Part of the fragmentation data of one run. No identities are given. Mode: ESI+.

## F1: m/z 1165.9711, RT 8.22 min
m=86.096;h=557
m=136.075;h=999
m=226.118;h=215

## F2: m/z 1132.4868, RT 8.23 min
m=86.096;h=999
m=185.165;h=842
m=213.159;h=627
m=1126.490;h=119

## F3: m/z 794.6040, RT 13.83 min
m=184.073;h=999
m=794.605;h=106

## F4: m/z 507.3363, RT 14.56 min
m=104.107;h=999
m=125.000;h=122
m=184.073;h=384

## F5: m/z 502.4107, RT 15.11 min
m=236.149;h=999
m=361.273;h=205
m=502.408;h=496

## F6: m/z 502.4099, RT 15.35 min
m=236.149;h=999
m=361.273;h=256
m=502.408;h=635

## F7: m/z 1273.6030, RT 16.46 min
m=518.493;h=49
m=581.243;h=402
m=637.305;h=999
m=1273.601;h=656

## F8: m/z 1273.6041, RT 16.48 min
m=518.494;h=54
m=581.243;h=431
m=637.305;h=999
m=1273.601;h=644

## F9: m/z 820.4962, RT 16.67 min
m=184.073;h=999
m=277.179;h=220
m=617.476;h=92
m=818.599;h=63
m=820.495;h=164

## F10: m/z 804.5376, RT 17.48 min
m=184.073;h=999
m=804.537;h=115

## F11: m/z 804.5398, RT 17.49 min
m=184.073;h=999
m=804.537;h=123

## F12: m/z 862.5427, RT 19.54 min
m=104.106;h=40
m=184.073;h=650
m=305.211;h=999
m=645.509;h=126
m=677.531;h=132
m=830.518;h=104
m=862.541;h=547

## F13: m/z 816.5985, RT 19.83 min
m=104.107;h=570
m=132.101;h=188
m=146.982;h=87
m=184.073;h=999
m=798.587;h=73
m=814.631;h=92
m=816.595;h=682

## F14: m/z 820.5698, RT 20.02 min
m=104.107;h=525
m=132.101;h=139
m=184.073;h=999
m=818.598;h=69
m=820.570;h=450

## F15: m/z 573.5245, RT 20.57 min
m=109.065;h=36
m=179.143;h=735
m=277.178;h=127
m=573.523;h=999

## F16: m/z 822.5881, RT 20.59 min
m=86.096;h=47
m=104.107;h=333
m=132.101;h=108
m=184.073;h=999
m=820.618;h=162
m=822.584;h=347

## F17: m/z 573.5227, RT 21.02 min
m=81.069;h=38
m=95.085;h=40
m=123.081;h=126
m=179.143;h=524
m=573.523;h=999

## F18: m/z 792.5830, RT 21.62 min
m=86.096;h=51
m=184.073;h=999
m=790.570;h=50
m=792.586;h=106

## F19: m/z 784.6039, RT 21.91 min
m=184.073;h=999
m=236.150;h=102
m=784.606;h=353

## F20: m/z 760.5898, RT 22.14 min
m=86.097;h=46
m=184.074;h=999
m=236.149;h=164
m=758.592;h=255
m=760.589;h=239

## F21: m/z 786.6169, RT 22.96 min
m=86.096;h=55
m=184.073;h=999
m=236.148;h=103
m=784.586;h=60
m=786.619;h=355

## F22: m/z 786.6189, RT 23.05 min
m=86.097;h=46
m=184.073;h=999
m=236.150;h=150
m=784.584;h=51
m=786.622;h=323

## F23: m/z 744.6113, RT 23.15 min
m=184.074;h=999
m=460.400;h=260
m=744.613;h=358

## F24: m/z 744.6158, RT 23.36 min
m=184.074;h=999
m=460.400;h=346
m=744.614;h=450

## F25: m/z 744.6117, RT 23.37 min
m=184.074;h=999
m=460.400;h=361
m=744.612;h=471

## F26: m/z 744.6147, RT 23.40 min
m=86.096;h=40
m=184.073;h=999
m=460.400;h=326
m=744.612;h=413

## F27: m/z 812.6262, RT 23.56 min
m=86.097;h=45
m=184.073;h=999
m=810.602;h=57
m=812.627;h=233

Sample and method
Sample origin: Orbicella faveolata
Instrument: impact II
Preparation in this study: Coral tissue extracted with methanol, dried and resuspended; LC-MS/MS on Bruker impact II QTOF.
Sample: material: coral tissue extract; setting: ECA; health: healthy (SCTLD absent); time: Fall
Dataset: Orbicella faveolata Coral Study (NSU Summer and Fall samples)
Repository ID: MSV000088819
